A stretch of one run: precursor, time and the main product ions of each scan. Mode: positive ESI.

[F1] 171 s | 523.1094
505.089  1.00; 504.351  0.09
506.108  0.09; 479.214  0.03
514.003  0.02; 184.039  0.02
463.348  0.01; 487.144  0.01
511.785  0.01

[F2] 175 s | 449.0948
431.265  1.00; 432.138  0.83
433.116  0.55; 430.316  0.18
405.253  0.15; 421.170  0.13
393.126  0.13; 413.383  0.13
439.695  0.10; 404.468  0.08
389.157  0.08; 403.304  0.07
406.134  0.07; 279.255  0.07

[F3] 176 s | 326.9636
326.962  1.00; 98.984  0.38
174.991  0.11; 308.059  0.03
233.035  0.02; 285.005  0.02
311.937  0.01; 297.006  0.01
179.012  0.01; 133.085  0.01
128.919  0.01; 270.296  0.01
109.101  0.01; 103.920  0.01

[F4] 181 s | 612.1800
357.065  1.00; 355.067  0.67
356.068  0.43; 285.008  0.34
221.083  0.32; 287.004  0.28
149.044  0.22; 299.059  0.17
595.109  0.15; 223.079  0.14
402.980  0.13; 239.094  0.12
286.009  0.12; 301.057  0.11

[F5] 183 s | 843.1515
412.042  1.00; 411.058  0.71
808.114  0.23; 430.838  0.04
517.458  0.03; 229.153  0.03
616.185  0.03; 697.372  0.03
265.017  0.03; 282.955  0.03
225.146  0.03; 407.453  0.03
239.064  0.03

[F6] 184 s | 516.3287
102.127  1.00; 487.114  0.07
404.211  0.04; 432.935  0.04
475.516  0.04; 164.051  0.03
281.018  0.03; 115.052  0.03
141.108  0.03

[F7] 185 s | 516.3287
499.212  1.00; 498.188  0.91
507.774  0.27; 506.677  0.19
481.244  0.19; 373.262  0.13
500.247  0.12; 473.189  0.11
462.857  0.11; 488.325  0.09
456.281  0.09; 486.350  0.09
453.390  0.08; 472.332  0.08

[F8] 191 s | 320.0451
302.992  1.00; 302.086  0.37
285.046  0.13; 301.237  0.10
249.195  0.06; 257.166  0.05
276.178  0.04; 311.327  0.04
260.237  0.04; 310.382  0.03
278.203  0.03; 312.023  0.03
292.285  0.02; 284.355  0.02

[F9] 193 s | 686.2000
431.108  1.00; 429.063  0.41
430.060  0.34; 674.377  0.17
668.394  0.17; 669.383  0.16
341.101  0.10; 343.087  0.09
356.054  0.08; 588.542  0.08
357.061  0.08; 355.155  0.07
651.421  0.06; 677.286  0.05

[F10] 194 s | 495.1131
477.243  1.00; 476.377  0.47
485.849  0.39; 453.136  0.38
478.163  0.28; 486.728  0.27
435.188  0.25; 377.290  0.18
454.056  0.14; 451.364  0.14
459.098  0.13; 473.004  0.12
327.210  0.07; 437.162  0.07

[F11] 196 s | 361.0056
343.009  1.00; 326.936  0.62
344.079  0.14; 344.948  0.10
317.165  0.08; 352.984  0.05
325.255  0.05; 329.088  0.05
319.040  0.03; 269.228  0.03
301.018  0.03; 291.220  0.03
315.164  0.03; 351.746  0.03

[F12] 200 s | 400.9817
383.208  1.00; 385.969  0.35
299.181  0.29; 300.167  0.27
384.177  0.25; 329.167  0.23
301.222  0.20; 200.978  0.19
392.729  0.18; 382.232  0.12
355.340  0.11; 392.088  0.10
357.246  0.09; 365.307  0.09

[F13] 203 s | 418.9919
401.168  1.00; 363.151  0.77
402.257  0.36; 275.178  0.15
400.240  0.14; 127.086  0.14
403.076  0.10; 265.236  0.10
409.824  0.08; 383.083  0.07
359.112  0.07; 293.165  0.07
391.201  0.05; 407.088  0.05

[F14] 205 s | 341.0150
323.225  1.00; 325.930  0.40
324.987  0.21; 285.232  0.18
322.219  0.16; 324.153  0.15
267.234  0.12; 305.356  0.10
281.181  0.08; 265.192  0.07
297.124  0.07; 133.062  0.06
295.272  0.06; 235.154  0.06

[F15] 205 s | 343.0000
325.217  1.00; 325.984  0.93
313.002  0.88; 326.987  0.76
326.957  0.69; 325.038  0.50
91.057  0.46; 240.231  0.45
325.094  0.37; 95.085  0.19
176.156  0.10; 146.912  0.10
165.192  0.09

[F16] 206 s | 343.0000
326.980  1.00; 325.202  0.47
313.036  0.21; 240.197  0.19
243.079  0.12; 326.269  0.08
324.306  0.05; 327.921  0.05
287.335  0.02; 298.308  0.02
300.222  0.02; 245.047  0.01
121.036  0.01; 307.125  0.01

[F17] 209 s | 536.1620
299.060  1.00; 281.049  0.66
149.044  0.43; 415.033  0.36
344.974  0.23; 359.026  0.14
167.054  0.13; 221.083  0.10
223.062  0.09; 341.015  0.07
239.093  0.05; 520.914  0.05
326.963  0.03; 225.041  0.03

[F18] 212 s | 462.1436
445.120  1.00; 444.189  0.17
443.179  0.02; 420.272  0.02
427.230  0.02; 403.147  0.01
428.969  0.01; 344.187  0.01
376.949  0.01

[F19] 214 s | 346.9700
108.044  1.00; 329.049  0.69
269.977  0.18; 311.039  0.16
239.081  0.07; 109.047  0.07
346.969  0.06; 254.042  0.04
271.955  0.04; 240.083  0.03
265.292  0.03; 268.055  0.02
252.102  0.02; 232.782  0.02

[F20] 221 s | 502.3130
485.240  1.00; 484.155  0.83
361.264  0.36; 494.019  0.26
281.062  0.21; 415.136  0.12
493.052  0.10; 417.845  0.09
384.161  0.08; 457.098  0.07
448.132  0.07; 458.208  0.07
385.939  0.07; 481.091  0.06

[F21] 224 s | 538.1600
521.105  1.00; 505.051  0.36
282.986  0.11; 280.989  0.10
520.320  0.08; 282.042  0.04
521.915  0.02; 519.562  0.02

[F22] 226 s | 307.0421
174.983  1.00; 289.205  0.49
251.118  0.23; 277.006  0.10
271.230  0.08; 233.147  0.07
279.131  0.07; 298.285  0.06
262.817  0.06; 193.107  0.05
222.941  0.05; 288.179  0.05
261.112  0.03; 299.198  0.03

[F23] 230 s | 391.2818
279.080  1.00; 148.964  0.75
113.072  0.35; 261.072  0.27
167.032  0.17; 373.191  0.13
374.217  0.05; 254.917  0.03
347.022  0.02; 381.977  0.02
355.282  0.02; 382.928  0.02
331.082  0.02; 277.165  0.01

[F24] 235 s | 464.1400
447.113  1.00; 446.119  0.73
455.675  0.19; 420.176  0.12
458.021  0.12; 434.110  0.09
404.251  0.06; 428.706  0.06
429.344  0.05; 378.918  0.05
327.935  0.05; 347.943  0.05
454.535  0.04; 460.411  0.04

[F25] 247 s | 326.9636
133.022  1.00; 250.949  0.81
177.067  0.59; 309.156  0.42
221.092  0.40; 239.116  0.27
89.051  0.26; 283.146  0.22
265.099  0.10; 318.177  0.07
308.141  0.07; 174.980  0.06
310.161  0.04; 136.051  0.02

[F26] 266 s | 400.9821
392.651  1.00; 383.240  0.70
371.108  0.66; 341.091  0.30
300.174  0.30; 384.167  0.24
385.963  0.23; 382.219  0.17
301.138  0.15; 299.151  0.14
255.297  0.11; 329.280  0.11
201.102  0.10; 357.246  0.07

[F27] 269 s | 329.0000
252.941  1.00; 311.161  0.74
250.952  0.46; 312.253  0.23
174.994  0.09; 177.093  0.07
310.172  0.05; 133.108  0.05
283.056  0.05; 215.189  0.05
301.269  0.04; 255.123  0.04
229.116  0.03; 269.042  0.03

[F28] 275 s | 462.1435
445.129  1.00; 444.129  0.25
453.110  0.08; 432.302  0.04
402.248  0.03; 446.100  0.02
427.314  0.02; 404.020  0.02
325.873  0.01; 447.453  0.01
405.398  0.01; 390.331  0.01
420.505  0.01; 429.146  0.01

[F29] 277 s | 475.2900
419.191  1.00; 457.225  0.37
458.254  0.29; 363.183  0.17
445.218  0.12; 466.075  0.09
416.235  0.08; 415.203  0.03
431.098  0.03; 238.117  0.02
467.012  0.02; 440.069  0.02
413.216  0.02; 253.142  0.02

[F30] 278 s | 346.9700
329.087  1.00; 338.236  0.17
328.201  0.12; 330.101  0.11
317.126  0.10; 108.067  0.09
311.247  0.07; 277.156  0.05
319.209  0.05; 239.036  0.04
330.939  0.04; 301.161  0.03
302.988  0.03; 197.108  0.03

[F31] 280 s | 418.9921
401.085  1.00; 389.189  0.31
363.234  0.29; 275.112  0.16
402.230  0.10; 265.329  0.09
410.109  0.06; 293.154  0.05
359.281  0.05; 373.246  0.04
403.002  0.04; 251.194  0.04
148.991  0.04; 281.289  0.03

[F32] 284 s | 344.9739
327.095  1.00; 328.152  0.41
329.018  0.22; 326.127  0.14
315.189  0.05; 309.191  0.04
303.141  0.04; 299.185  0.03
317.052  0.03; 273.044  0.03
337.235  0.02; 313.185  0.02
330.238  0.02; 233.217  0.02

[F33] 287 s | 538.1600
521.155  1.00; 505.125  0.36
520.409  0.15; 283.023  0.11
281.012  0.08; 282.042  0.04
522.117  0.02; 504.360  0.02
433.237  0.01; 519.477  0.01

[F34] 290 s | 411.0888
393.156  1.00; 369.149  0.39
394.097  0.26; 401.935  0.12
367.013  0.08; 375.261  0.08
380.877  0.07; 403.105  0.06
313.171  0.06; 352.254  0.06
376.255  0.05; 323.153  0.05
351.196  0.05; 379.170  0.05

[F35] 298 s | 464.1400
447.129  1.00; 446.147  0.59
429.288  0.20; 458.505  0.12
434.211  0.09; 421.070  0.08
452.930  0.07; 445.394  0.07
339.196  0.06; 403.064  0.04
404.128  0.04; 428.451  0.04
404.950  0.04; 418.396  0.04

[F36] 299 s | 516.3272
499.234  1.00; 498.253  0.84
481.317  0.23; 480.366  0.15
507.030  0.14; 379.865  0.13
486.034  0.12; 508.017  0.11
500.379  0.09; 460.379  0.08
472.219  0.08; 505.191  0.07
359.356  0.07; 375.287  0.07

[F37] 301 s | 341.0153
323.149  1.00; 322.161  0.21
325.959  0.13; 276.886  0.13
324.139  0.12; 221.178  0.11
285.266  0.10; 324.977  0.09
235.123  0.09; 295.177  0.09
133.029  0.08; 305.151  0.08
177.066  0.08; 331.338  0.08

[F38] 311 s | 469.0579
355.038  1.00; 427.919  0.18
334.953  0.12; 374.829  0.08
445.913  0.04; 392.851  0.01

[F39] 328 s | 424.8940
158.875  1.00; 407.094  0.24
406.104  0.11; 330.895  0.10
310.999  0.09; 383.839  0.08
408.040  0.04; 389.123  0.03
415.904  0.03; 379.266  0.03
395.270  0.02; 388.125  0.02
381.219  0.02; 394.481  0.02

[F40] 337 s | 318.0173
300.168  1.00; 301.052  0.28
277.079  0.16; 151.102  0.16
204.055  0.10; 299.171  0.10
213.210  0.09; 283.124  0.08
290.093  0.06; 272.068  0.06
199.085  0.05; 202.047  0.04
197.178  0.04; 221.215  0.04

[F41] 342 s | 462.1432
444.992  1.00; 367.887  0.39
444.003  0.34; 420.853  0.30
427.268  0.09; 445.750  0.08
348.048  0.08; 368.898  0.08
453.007  0.08; 403.010  0.06
438.958  0.06; 385.935  0.06
432.284  0.05; 418.162  0.04

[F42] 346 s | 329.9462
312.085  1.00; 288.886  0.43
311.300  0.25; 313.046  0.22
253.068  0.06; 254.029  0.05
320.997  0.05; 299.100  0.05
269.181  0.04; 306.966  0.04
163.092  0.04; 251.956  0.03
215.238  0.03; 295.131  0.03

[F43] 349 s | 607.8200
590.739  1.00; 591.367  0.16
494.002  0.07; 589.259  0.05
493.124  0.03; 598.568  0.03
566.852  0.02; 572.348  0.02
573.352  0.02; 513.784  0.01
564.349  0.01; 323.916  0.01
565.353  0.01; 548.156  0.01

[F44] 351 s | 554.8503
460.855  1.00; 537.249  0.32
546.762  0.21; 536.513  0.16
478.947  0.13; 440.810  0.11
513.886  0.09; 545.717  0.09
538.112  0.09; 494.874  0.07
513.031  0.05; 511.166  0.04
511.810  0.03; 510.209  0.03

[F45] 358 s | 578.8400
561.279  1.00; 158.910  0.94
562.142  0.50; 465.019  0.29
569.812  0.29; 560.245  0.28
549.219  0.28; 543.436  0.20
567.664  0.16; 557.577  0.15
519.335  0.14; 537.998  0.11
518.634  0.11; 433.465  0.10

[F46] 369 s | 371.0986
355.066  1.00; 353.106  0.17
259.157  0.14; 354.156  0.08
241.047  0.05; 362.350  0.05
327.226  0.04; 268.215  0.04
147.016  0.03; 271.216  0.03
129.047  0.03; 335.273  0.02
311.184  0.02; 215.197  0.02

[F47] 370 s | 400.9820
383.189  1.00; 384.023  0.47
371.206  0.28; 359.885  0.25
382.467  0.21; 300.161  0.19
286.932  0.17; 385.974  0.17
299.247  0.16; 327.206  0.16
301.242  0.15; 341.069  0.15
201.135  0.14; 392.715  0.13

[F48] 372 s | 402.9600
385.114  1.00; 308.885  0.60
385.993  0.58; 288.902  0.31
283.270  0.29; 361.990  0.28
387.933  0.22; 384.101  0.22
366.971  0.13; 386.940  0.11
357.015  0.10; 326.890  0.10
359.276  0.09; 379.892  0.09

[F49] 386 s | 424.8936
158.905  1.00; 407.139  0.35
406.181  0.16; 310.990  0.09
383.755  0.08; 330.852  0.08
408.151  0.07; 310.106  0.07
416.133  0.05; 415.432  0.05
365.185  0.04; 389.179  0.04
381.123  0.04; 309.154  0.03

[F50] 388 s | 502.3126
485.188  1.00; 460.862  0.64
484.168  0.45; 461.864  0.37
361.242  0.35; 485.996  0.12
407.971  0.10; 493.073  0.10
415.294  0.10; 478.947  0.09
388.110  0.09; 472.303  0.09
467.295  0.08; 458.236  0.07

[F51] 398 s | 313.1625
195.073  1.00; 295.054  0.36
255.115  0.20; 237.093  0.04
271.108  0.03; 225.065  0.02
267.051  0.02; 239.090  0.02
296.077  0.02

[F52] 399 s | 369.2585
299.106  1.00; 255.099  0.99
351.143  0.28; 209.036  0.28
195.019  0.24; 165.024  0.21
327.142  0.12; 277.219  0.09
352.155  0.08; 323.184  0.07
241.126  0.07; 247.138  0.06
275.078  0.06; 309.147  0.04

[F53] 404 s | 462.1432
445.077  1.00; 444.069  0.49
427.239  0.25; 420.792  0.16
367.892  0.12; 432.289  0.09
453.936  0.06; 446.163  0.05
402.227  0.05; 403.005  0.05
348.167  0.04; 385.920  0.04
418.210  0.04; 453.216  0.03

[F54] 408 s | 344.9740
327.104  1.00; 326.143  0.18
328.207  0.14; 328.995  0.12
314.964  0.07; 285.183  0.07
250.733  0.06; 309.263  0.05
313.203  0.04; 301.174  0.04
283.246  0.03; 299.269  0.03
288.282  0.03; 303.113  0.03

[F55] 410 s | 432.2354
415.193  1.00; 320.874  0.93
322.877  0.68; 414.259  0.56
339.067  0.24; 321.847  0.20
344.036  0.18; 318.908  0.16
397.105  0.15; 402.242  0.11
343.043  0.10; 423.508  0.10
390.893  0.09; 208.895  0.07

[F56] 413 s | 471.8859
454.213  1.00; 358.046  0.89
455.013  0.82; 453.204  0.75
441.279  0.62; 377.859  0.52
357.059  0.43; 442.354  0.31
411.177  0.29; 462.498  0.24
437.266  0.18; 412.172  0.15
337.108  0.14; 430.945  0.13

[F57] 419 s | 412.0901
395.098  1.00; 394.172  0.92
323.206  0.28; 329.971  0.23
366.153  0.15; 368.231  0.14
377.133  0.13; 393.310  0.13
403.051  0.10; 337.308  0.10
395.853  0.10; 367.425  0.09
384.219  0.08; 298.133  0.08

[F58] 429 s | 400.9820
383.194  1.00; 371.180  0.26
385.736  0.20; 384.160  0.19
365.240  0.17; 355.188  0.15
382.340  0.12; 300.123  0.12
329.098  0.11; 299.211  0.10
301.208  0.10; 287.168  0.09
227.026  0.08; 201.160  0.08

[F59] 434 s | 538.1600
521.139  1.00; 505.150  0.34
520.171  0.33; 496.858  0.12
283.021  0.11; 281.038  0.08
478.017  0.06; 497.926  0.06
519.384  0.05; 282.072  0.05
521.967  0.04; 424.177  0.03
503.282  0.03; 528.628  0.02

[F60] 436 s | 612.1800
357.020  1.00; 355.022  0.62
594.200  0.44; 356.128  0.41
595.190  0.27; 497.979  0.13
579.157  0.11; 600.960  0.09
570.775  0.08; 221.109  0.07
595.994  0.06; 373.220  0.05
577.341  0.05; 371.166  0.05

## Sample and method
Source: Homo sapiens
Mass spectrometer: LTQ Orbitrap Velos
Preparation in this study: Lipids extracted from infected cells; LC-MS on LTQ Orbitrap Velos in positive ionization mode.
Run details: dose: MOI 5; method: lipidomics, positive ionization, LTQ Orbitrap Velos; time: 0 h post-infection; material: cells; treatment: icSARS-CoV delta ORF6 mutant infection; strain: 2B4
Study: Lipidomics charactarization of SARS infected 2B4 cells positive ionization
